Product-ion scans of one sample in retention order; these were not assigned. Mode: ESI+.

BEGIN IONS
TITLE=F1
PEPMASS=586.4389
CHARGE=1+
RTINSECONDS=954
55.0556 5
55.0583 5
61.9517 5
69.0223 5
70.9556 5
70.9691 5
70.9993 5
71.0127 5
110.8433 5
110.9026 5
159.8120 6
326.0313 6
418.2494 11
474.3138 100
530.3752 74
586.4388 96
END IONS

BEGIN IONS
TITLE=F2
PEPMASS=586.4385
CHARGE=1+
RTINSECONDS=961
68.0708 5
155.9158 6
197.1583 6
235.0411 6
326.0883 7
418.2490 11
474.3125 100
481.3470 7
530.3763 68
573.6630 7
586.4393 93
END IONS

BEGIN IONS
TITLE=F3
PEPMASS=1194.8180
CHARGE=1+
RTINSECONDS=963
110.9163 5
189.9038 7
197.0328 6
219.1737 28
325.8730 8
411.2697 6
465.4662 7
563.2265 59
619.2902 41
675.3518 59
729.2903 32
731.4163 58
785.3475 24
787.4774 26
823.4047 8
841.4095 26
843.5361 14
897.4747 14
899.5961 17
1194.8179 100
END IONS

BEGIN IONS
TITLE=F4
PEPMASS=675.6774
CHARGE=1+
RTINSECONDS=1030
58.0352 5
70.9572 4
110.8555 6
115.0806 5
292.3441 6
303.3034 12
321.3157 16
325.7457 7
338.3416 100
441.9984 6
443.4142 7
501.4848 5
END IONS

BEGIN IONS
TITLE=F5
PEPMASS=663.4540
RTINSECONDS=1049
53.9317 5
58.0632 7
59.0088 6
104.1145 7
240.2121 7
325.8467 9
347.1298 7
439.2048 22
443.3200 7
486.1526 7
495.2654 100
551.3280 66
554.2000 7
607.3915 63
638.7391 9
639.5810 7
663.4467 64
END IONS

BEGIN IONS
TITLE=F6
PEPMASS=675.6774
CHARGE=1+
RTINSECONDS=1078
110.0783 6
110.8951 11
155.0099 8
254.9862 6
303.3072 9
321.3155 16
325.9283 9
326.2325 9
338.3414 100
443.2484 7
443.4813 8
443.7207 8
443.9058 9
492.5952 7
637.1047 9
END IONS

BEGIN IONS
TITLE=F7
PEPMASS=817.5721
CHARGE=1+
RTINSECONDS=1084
77.9777 5
110.8539 7
110.8637 6
110.9024 6
131.9618 9
176.9922 22
202.0258 7
269.0396 100
289.9472 6
397.9439 7
543.3065 31
573.4620 10
737.3555 7
817.5701 72
END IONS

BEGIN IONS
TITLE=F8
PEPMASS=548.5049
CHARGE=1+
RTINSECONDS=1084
70.8900 5
70.9606 5
70.9894 6
71.0186 5
107.0494 77
110.8633 6
131.8719 6
149.0598 100
158.9706 5
163.1116 6
167.0701 59
197.2027 7
265.8948 6
305.1340 7
325.7832 8
401.0940 7
419.3511 67
442.7984 6
443.7001 8
475.4171 30
END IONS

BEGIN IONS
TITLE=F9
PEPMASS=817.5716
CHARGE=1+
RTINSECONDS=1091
89.9446 4
176.9925 19
223.9442 5
269.0396 100
325.7829 7
443.6740 7
543.3047 24
573.4675 10
817.5663 67
END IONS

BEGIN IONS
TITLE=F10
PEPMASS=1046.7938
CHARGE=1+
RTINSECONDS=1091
146.8535 6
321.3142 8
325.2394 6
338.3417 100
384.3476 10
420.9384 6
433.1388 7
442.6718 7
442.8960 8
443.3550 7
495.2651 21
551.3276 22
556.6625 8
584.6874 6
607.3934 31
644.6037 7
663.4537 27
820.2175 7
END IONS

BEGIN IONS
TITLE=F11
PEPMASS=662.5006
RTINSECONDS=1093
57.0707 3
197.0928 2
383.1405 4
439.2024 22
443.3900 2
495.2656 100
551.3287 70
607.3909 60
END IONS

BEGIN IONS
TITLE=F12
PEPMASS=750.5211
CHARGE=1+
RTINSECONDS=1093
71.0057 7
88.0763 100
110.8648 7
120.9077 5
178.9169 6
307.6796 6
325.7845 8
443.2224 6
443.4883 6
530.5223 6
551.3328 9
584.6626 7
638.6196 9
663.4545 11
671.2548 8
713.0265 10
750.5205 13
END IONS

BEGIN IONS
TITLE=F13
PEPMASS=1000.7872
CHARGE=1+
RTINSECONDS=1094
186.1070 2
196.8464 2
439.2023 6
444.0257 3
495.2654 63
551.2474 4
551.3280 61
607.3917 60
637.8180 3
638.5846 3
663.4537 100
664.4548 3
797.3250 2
849.2568 2
914.4898 2
END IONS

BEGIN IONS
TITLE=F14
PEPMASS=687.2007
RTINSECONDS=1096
73.0475 29
91.0580 37
149.0449 11
167.0552 11
225.0434 13
239.0952 20
240.0958 20
241.0943 11
301.0620 9
355.0696 20
356.0697 25
357.0690 33
358.0673 23
359.0297 36
360.0294 47
361.0270 61
362.0268 42
429.0887 20
430.0897 35
431.0881 49
432.0877 64
687.2012 100
END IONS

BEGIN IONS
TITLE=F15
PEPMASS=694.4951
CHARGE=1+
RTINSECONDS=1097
70.9029 5
70.9462 6
97.0663 6
115.1134 5
121.8882 6
131.9147 7
197.0259 7
443.3665 7
495.2658 42
544.4211 8
551.3283 54
607.3927 48
609.0606 9
617.6295 7
663.4532 100
END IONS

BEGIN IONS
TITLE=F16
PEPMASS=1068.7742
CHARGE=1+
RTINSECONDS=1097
125.1014 7
131.8765 6
360.3246 21
406.3297 100
638.0811 6
638.9023 9
685.4312 11
713.0315 11
998.6219 9
END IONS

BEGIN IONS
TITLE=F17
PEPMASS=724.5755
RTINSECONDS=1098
62.0609 72
69.0706 2
95.0860 5
109.1014 3
113.0968 3
119.0857 2
121.1012 3
137.1324 4
177.1638 4
195.1740 4
439.2033 7
440.2058 2
495.2659 53
496.2679 13
551.3282 58
552.3321 15
607.3913 61
608.3946 17
663.4537 100
664.4570 26
END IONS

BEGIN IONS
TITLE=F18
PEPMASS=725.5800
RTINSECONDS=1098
62.0609 73
63.0643 5
69.0706 4
95.0860 5
109.1015 3
121.1014 4
137.1326 5
177.1633 5
195.1744 3
440.2036 4
495.2652 17
496.2700 34
497.2722 7
551.3260 13
552.3324 43
553.3362 7
607.3912 9
608.3948 53
609.4014 7
663.4531 5
664.4568 100
665.4622 17
END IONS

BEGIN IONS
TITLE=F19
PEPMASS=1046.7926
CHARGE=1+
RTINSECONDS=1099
76.0003 2
106.0621 3
110.9408 3
196.8835 3
197.0865 3
197.2220 3
321.3145 8
326.0761 3
338.3412 100
384.3471 10
443.9579 2
495.2676 16
523.9540 2
551.3273 24
607.3901 27
638.7117 3
663.4534 33
712.8730 3
734.9882 3
810.4964 3
END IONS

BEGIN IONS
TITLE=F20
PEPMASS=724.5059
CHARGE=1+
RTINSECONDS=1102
62.0609 77
69.0707 4
81.0706 4
95.0860 6
107.0859 4
109.1015 4
113.0966 5
121.1014 4
137.1328 5
177.1637 9
195.1743 6
197.1324 3
439.2013 5
495.2656 53
496.2698 12
551.3290 60
552.3331 11
607.3912 64
608.3936 11
663.4536 100
664.4563 23
724.4966 15
END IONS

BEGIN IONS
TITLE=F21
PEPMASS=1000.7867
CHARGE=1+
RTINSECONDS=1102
70.9423 3
70.9575 3
97.0554 3
108.0439 2
131.8719 2
249.1618 3
271.0439 3
325.7061 4
354.0154 2
372.1600 3
439.2032 6
495.2661 51
551.2475 4
551.3281 60
607.3898 52
637.3416 3
663.4537 100
680.2764 3
704.9705 3
712.8728 4
END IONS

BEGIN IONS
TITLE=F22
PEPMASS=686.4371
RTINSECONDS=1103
73.0474 40
91.0579 27
149.0448 14
167.0557 16
221.0841 10
225.0425 23
239.0947 38
240.0954 13
241.0921 15
285.0094 11
299.0616 16
300.0622 9
301.0594 14
355.0695 35
356.0701 23
357.0680 44
359.0282 54
360.0289 34
361.0262 64
429.0890 46
430.0894 41
431.0869 100
END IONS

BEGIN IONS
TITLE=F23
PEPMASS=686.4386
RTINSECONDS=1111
73.0474 33
91.0579 35
149.0449 9
167.0555 20
225.0428 21
227.0405 9
239.0947 44
240.0948 12
241.0921 17
285.0093 12
299.0616 15
301.0600 14
355.0697 35
356.0708 20
357.0677 49
359.0282 51
360.0285 33
361.0261 73
429.0884 49
430.0889 38
431.0867 100
686.4372 20
END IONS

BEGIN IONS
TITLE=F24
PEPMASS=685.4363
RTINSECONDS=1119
73.0472 22
91.0581 25
149.0449 6
167.0554 14
221.0839 7
225.0435 17
239.0734 7
239.0942 39
240.0964 15
285.0103 12
286.0089 6
299.0623 12
300.0620 10
355.0692 32
356.0719 38
359.0284 54
360.0290 50
361.0259 7
429.0886 44
430.0895 87
431.0881 6
685.4341 100
END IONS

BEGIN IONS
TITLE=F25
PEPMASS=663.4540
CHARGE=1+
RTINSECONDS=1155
57.0705 3
144.8186 2
197.1195 2
383.1408 4
410.0280 2
439.2027 23
443.4223 2
495.2660 100
495.3388 5
551.3287 79
607.2927 4
607.3910 78
652.1758 2
663.4496 68
END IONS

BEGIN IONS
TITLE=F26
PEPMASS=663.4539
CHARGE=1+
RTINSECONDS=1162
57.0707 2
82.9719 2
110.9320 2
116.0109 7
197.2464 3
383.1373 2
439.2034 22
443.3589 3
454.7554 2
495.2653 100
522.9430 2
540.2184 2
551.3282 85
607.2925 4
607.3910 76
663.4512 70
END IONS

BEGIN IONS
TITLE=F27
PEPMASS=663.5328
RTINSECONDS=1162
57.0707 4
91.1176 2
116.0107 5
131.9347 2
197.0176 2
197.1142 2
208.9458 2
439.2038 22
443.9831 2
495.2657 100
551.3280 68
573.2441 2
592.6667 2
607.3909 76
608.4000 2
END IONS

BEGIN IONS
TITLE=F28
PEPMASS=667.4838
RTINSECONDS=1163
70.9169 7
70.9598 7
70.9890 6
77.0905 7
120.9664 100
196.9504 8
325.9475 8
386.9883 9
396.9780 8
443.5041 8
482.0516 7
545.3692 8
569.5029 47
638.5493 10
667.4866 11
END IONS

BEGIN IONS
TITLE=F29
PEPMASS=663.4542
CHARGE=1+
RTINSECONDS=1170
57.0708 3
61.9610 2
110.9198 3
116.0110 5
196.9143 2
197.0560 3
249.3106 3
261.1918 2
322.8183 3
325.7815 3
439.2029 22
443.4647 3
495.2655 100
551.3286 76
563.7038 3
566.9479 3
607.3918 73
638.6595 3
663.4515 72
END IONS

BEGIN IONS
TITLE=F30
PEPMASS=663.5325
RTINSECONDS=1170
57.0707 5
110.8505 2
110.9108 2
116.0110 6
127.1016 2
129.9622 2
131.8832 2
131.9973 2
232.9354 2
383.1395 3
439.2033 16
495.2653 100
546.6569 2
551.2470 4
551.3292 72
607.3916 63
637.7367 3
638.5408 3
END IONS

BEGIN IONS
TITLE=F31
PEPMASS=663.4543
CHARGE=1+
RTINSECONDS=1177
70.9761 2
70.9799 2
70.9909 3
196.9021 2
336.8251 2
383.1428 5
439.2048 24
444.0470 2
488.1444 2
495.2661 100
551.3275 73
607.3908 61
638.4714 3
663.4523 60
END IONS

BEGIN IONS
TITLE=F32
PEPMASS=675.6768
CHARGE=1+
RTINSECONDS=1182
57.0782 5
58.0165 5
72.0992 6
115.0068 6
135.1169 8
158.0748 6
197.1202 7
197.1948 7
303.3055 11
321.3140 15
338.3418 100
338.3813 8
442.9821 7
464.0403 6
632.7958 8
638.6276 8
END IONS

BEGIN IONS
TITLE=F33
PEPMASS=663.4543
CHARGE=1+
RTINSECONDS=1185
57.0708 4
70.9136 2
93.9129 2
126.0502 2
196.9975 3
197.1910 2
232.8855 3
249.1444 2
325.7950 3
439.2032 22
465.7507 3
495.2661 100
551.3286 76
607.3909 72
638.2792 3
638.7382 3
642.8460 3
663.4452 52
END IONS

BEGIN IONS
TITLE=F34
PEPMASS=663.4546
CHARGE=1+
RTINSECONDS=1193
51.9457 2
70.9481 2
70.9629 2
70.9780 3
101.9326 2
264.9860 3
274.1873 2
288.3214 4
332.1883 3
343.8468 3
363.1221 3
439.2044 20
466.7539 3
495.2658 100
551.3292 70
607.3912 66
663.4501 71
END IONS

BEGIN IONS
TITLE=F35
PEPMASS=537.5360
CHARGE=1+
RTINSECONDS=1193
58.0085 5
62.0499 6
62.9929 6
96.0099 6
197.0277 8
197.0939 9
281.2949 40
282.2787 100
299.3058 63
325.7307 12
375.3417 7
443.3797 7
530.9395 7
537.5339 66
END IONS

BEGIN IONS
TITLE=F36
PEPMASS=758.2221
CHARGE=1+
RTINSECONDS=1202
73.0474 16
91.0580 11
149.0448 14
167.0555 22
221.0836 6
225.0430 15
239.0949 28
281.0506 11
285.0089 5
295.1041 5
299.0616 100
326.9652 2
341.0170 7
344.9760 7
355.0699 27
359.0284 45
415.0368 26
429.0886 37
475.0034 2
503.1074 38
758.2212 37
END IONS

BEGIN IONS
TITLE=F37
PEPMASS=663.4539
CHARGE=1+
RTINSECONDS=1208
175.0732 3
374.1572 3
439.2035 23
460.8245 3
495.2656 100
551.3285 75
607.3918 60
663.4498 60
END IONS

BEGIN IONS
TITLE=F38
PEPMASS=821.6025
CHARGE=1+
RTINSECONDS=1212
110.8438 5
131.9555 7
131.9887 7
176.9924 25
197.0243 7
201.7642 6
269.0123 7
269.0397 100
269.8834 5
325.7101 6
326.0058 7
402.1666 6
442.6941 6
543.3060 26
547.3367 5
591.1513 6
617.6693 5
638.8789 6
692.4952 6
712.9028 7
757.4193 5
821.6031 59
END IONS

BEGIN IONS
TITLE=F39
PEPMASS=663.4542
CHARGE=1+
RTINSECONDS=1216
66.0284 3
70.9270 3
110.9388 3
131.9254 4
212.0060 3
214.7604 3
332.7623 3
381.0001 3
439.2025 23
495.2656 100
551.3281 75
553.7637 4
607.3905 71
637.9841 3
638.7316 4
639.1096 5
639.4830 4
663.4501 58
END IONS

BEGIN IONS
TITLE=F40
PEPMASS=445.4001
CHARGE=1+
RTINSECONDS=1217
51.9720 7
62.0609 63
85.1109 8
110.8481 7
110.8796 10
131.8551 11
338.3412 100
END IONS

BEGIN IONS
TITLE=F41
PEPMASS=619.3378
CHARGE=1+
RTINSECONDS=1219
51.0488 4
51.9540 4
70.9338 6
98.9845 10
110.8469 5
113.0001 28
131.9598 7
131.9959 6
155.0102 46
169.0260 100
187.0366 27
211.0358 12
248.9920 50
291.0043 9
305.0182 39
323.0296 31
325.7199 6
341.0396 41
389.6500 5
443.3770 9
505.9115 6
END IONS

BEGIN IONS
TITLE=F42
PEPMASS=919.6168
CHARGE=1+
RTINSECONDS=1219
177.8599 5
209.0187 11
209.7747 4
241.8561 4
270.9735 9
288.9850 10
294.9104 4
363.0214 100
577.7701 5
622.6616 5
641.3172 31
876.9454 6
919.6183 20
END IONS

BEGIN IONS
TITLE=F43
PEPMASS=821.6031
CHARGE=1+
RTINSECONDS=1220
65.0564 4
127.0761 5
131.9969 4
145.8223 4
176.9917 14
269.0396 100
303.1287 4
325.6573 5
354.1181 6
536.8230 6
542.3347 4
543.3051 18
547.3397 6
637.8098 5
640.5406 5
712.7363 5
821.6018 50
END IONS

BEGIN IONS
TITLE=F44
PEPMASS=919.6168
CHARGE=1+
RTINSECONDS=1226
70.9571 2
131.9443 2
197.1849 2
209.0188 13
270.9742 7
288.9846 4
315.2494 2
363.0213 100
443.4291 2
443.6844 2
639.6747 2
641.3192 30
712.7644 3
919.6172 25
END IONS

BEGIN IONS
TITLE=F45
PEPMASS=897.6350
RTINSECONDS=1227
98.9848 8
110.9101 6
113.0002 19
131.9642 7
155.0106 36
164.1295 5
169.0262 92
173.0219 6
187.0368 40
229.0464 11
230.9828 6
248.9927 61
267.0020 6
291.0033 11
305.0186 29
309.0125 15
323.0287 46
326.1226 5
341.0396 100
443.2780 5
520.5677 6
712.8958 6
END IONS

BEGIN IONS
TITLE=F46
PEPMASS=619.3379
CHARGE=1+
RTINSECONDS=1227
69.0706 2
98.9845 6
110.9358 2
113.0000 25
131.9588 3
155.0104 36
169.0261 100
173.0208 7
184.1730 2
187.0366 32
196.7849 2
211.0369 7
229.0469 11
234.9765 8
248.9926 46
291.0038 10
305.0181 27
309.0129 9
323.0290 41
325.9715 2
341.0393 48
572.3233 2
END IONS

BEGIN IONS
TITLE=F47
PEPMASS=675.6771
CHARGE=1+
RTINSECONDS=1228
69.0708 5
97.1015 6
110.8618 5
131.9417 5
132.0115 5
249.2978 6
303.3046 12
308.0423 5
321.3150 18
325.7656 6
338.3412 100
349.8138 4
443.4339 6
549.5706 5
637.8558 6
639.3694 5
END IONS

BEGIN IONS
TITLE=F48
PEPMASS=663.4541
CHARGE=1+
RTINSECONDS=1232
57.0707 3
70.8908 3
70.9049 3
71.0224 3
181.9979 3
196.9634 4
197.0316 3
439.2029 21
495.2648 100
551.3283 71
607.3910 73
637.7645 3
638.1604 4
638.5487 5
638.9519 5
663.4512 63
END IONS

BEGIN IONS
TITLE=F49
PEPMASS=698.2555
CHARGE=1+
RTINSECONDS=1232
70.9282 9
70.9413 8
73.0475 9
91.0577 9
131.9459 9
144.8700 7
149.0445 18
167.0552 26
221.0841 20
225.0424 60
239.0951 100
248.9967 7
266.8211 8
281.0525 10
289.0783 8
295.1028 64
299.0620 36
313.1139 18
355.0692 10
369.1223 49
556.4536 7
638.1182 8
END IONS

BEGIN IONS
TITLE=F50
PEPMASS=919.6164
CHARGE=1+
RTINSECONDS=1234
66.9065 3
131.9332 4
153.0025 3
174.2196 3
209.0188 11
242.0124 3
270.9757 4
271.8658 4
325.7594 4
363.0211 100
443.4355 4
638.1781 5
638.9790 5
641.3179 26
692.9328 4
712.7619 5
762.9282 4
919.6186 26
END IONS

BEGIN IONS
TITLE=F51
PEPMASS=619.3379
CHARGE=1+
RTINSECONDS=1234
70.8932 4
70.9518 4
113.0002 24
155.0100 41
169.0260 100
187.0365 34
196.9008 4
197.1021 4
208.9361 5
211.0372 9
229.0465 10
234.9756 8
248.9920 50
249.2854 5
291.0013 6
305.0181 25
309.0144 12
323.0297 34
325.7346 5
325.8754 5
341.0405 50
443.2088 5
END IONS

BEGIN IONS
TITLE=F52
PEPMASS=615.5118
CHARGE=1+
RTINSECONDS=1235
52.9644 5
70.8792 7
131.8276 6
196.9919 7
197.0522 7
197.1319 7
207.1646 7
282.8808 7
460.4197 7
555.4236 19
615.5098 100
END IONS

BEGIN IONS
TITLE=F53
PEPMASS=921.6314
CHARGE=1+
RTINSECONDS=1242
86.9150 4
132.0334 4
196.9524 4
197.1491 4
197.2169 4
206.1140 4
270.9738 8
288.9851 13
325.6806 4
363.0195 6
443.5034 5
455.2884 5
457.3021 5
637.9334 5
643.3357 12
712.8349 5
921.6304 100
END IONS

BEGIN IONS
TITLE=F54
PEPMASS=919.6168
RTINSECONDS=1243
70.9086 6
85.9493 6
110.8739 9
113.0412 5
122.9698 7
131.9169 7
146.8181 6
192.8252 6
209.0189 12
269.0650 6
363.0212 100
443.7211 7
522.5946 7
522.8918 7
535.1184 6
641.3187 23
712.8417 8
872.1129 7
919.6104 24
END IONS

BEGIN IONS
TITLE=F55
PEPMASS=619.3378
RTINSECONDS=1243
87.9279 6
98.9844 9
110.8580 6
113.0001 29
155.0103 41
169.0262 100
187.0366 34
229.0466 15
230.0334 6
248.9922 53
305.0187 19
309.0122 12
323.0280 32
341.0410 31
END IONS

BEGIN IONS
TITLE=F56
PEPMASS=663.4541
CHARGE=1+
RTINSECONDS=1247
58.0512 3
70.9052 3
70.9318 3
70.9744 3
197.0907 5
197.2193 4
249.2597 4
325.8621 4
383.1376 6
439.2010 23
495.2661 100
551.3283 86
607.3912 69
637.7335 5
638.4799 4
663.4514 72
END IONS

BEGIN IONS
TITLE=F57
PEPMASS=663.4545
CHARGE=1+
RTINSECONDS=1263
54.9657 3
57.0706 4
110.9023 6
110.9642 4
131.9224 5
131.9934 6
197.0876 4
197.2172 4
235.7708 4
325.8029 5
326.2537 4
383.3438 3
439.2021 26
442.8459 4
443.2741 4
495.2656 100
551.3277 95
607.3912 79
638.3311 6
639.0813 5
663.4516 70
END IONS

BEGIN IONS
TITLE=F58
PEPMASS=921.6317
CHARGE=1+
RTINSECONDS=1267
68.0243 2
70.9649 2
110.8715 3
132.0253 3
197.0035 2
209.0182 6
237.0790 7
270.9748 14
288.9856 13
325.6519 3
325.8010 3
325.9528 3
425.4007 3
457.3044 9
643.3346 100
712.8278 3
814.7568 3
921.6314 67
END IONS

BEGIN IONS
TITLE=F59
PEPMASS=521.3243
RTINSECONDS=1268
98.9846 63
110.8926 2
155.0101 5
173.0211 86
192.9906 2
197.1210 3
247.0577 100
249.3128 3
260.0868 2
330.8436 4
END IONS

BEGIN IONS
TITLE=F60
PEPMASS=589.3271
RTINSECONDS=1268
70.9034 6
70.9214 6
97.9982 6
98.9845 17
110.9052 9
131.9267 7
173.0212 30
197.1582 6
234.9764 25
239.7429 6
247.0571 36
307.3108 40
308.2943 100
325.3215 51
325.7488 8
END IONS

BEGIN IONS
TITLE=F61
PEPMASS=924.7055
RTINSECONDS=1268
70.9604 5
98.9845 19
102.0352 4
131.9788 5
135.1766 5
165.1723 5
173.0210 52
197.0530 6
197.1233 5
237.0789 12
247.0577 100
402.6927 6
443.0264 5
443.4431 5
448.3301 5
638.2648 5
646.3328 6
END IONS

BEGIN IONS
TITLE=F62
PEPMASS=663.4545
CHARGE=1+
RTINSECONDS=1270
51.9402 2
52.9580 2
57.0708 3
70.9258 3
70.9699 3
102.1049 2
439.2025 21
495.2658 100
551.3283 72
607.3912 61
638.2514 4
663.4517 61
END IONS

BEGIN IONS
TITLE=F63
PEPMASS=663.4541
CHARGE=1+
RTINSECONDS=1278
110.8559 4
110.8801 4
115.8904 3
131.8561 4
136.1768 4
153.1641 3
163.9361 4
196.9067 5
197.1822 4
200.1086 3
248.9212 3
383.1387 4
439.2025 25
442.9519 4
495.2661 100
551.2465 6
551.3286 82
607.3911 73
637.8102 4
638.5601 4
638.9847 4
663.4506 70
END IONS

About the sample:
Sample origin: Natronolimnobius baerhuensis
Instrument: Q Exactive
Sample: material: archaeal cells, intact polar lipids; strain: JCM 12253
Data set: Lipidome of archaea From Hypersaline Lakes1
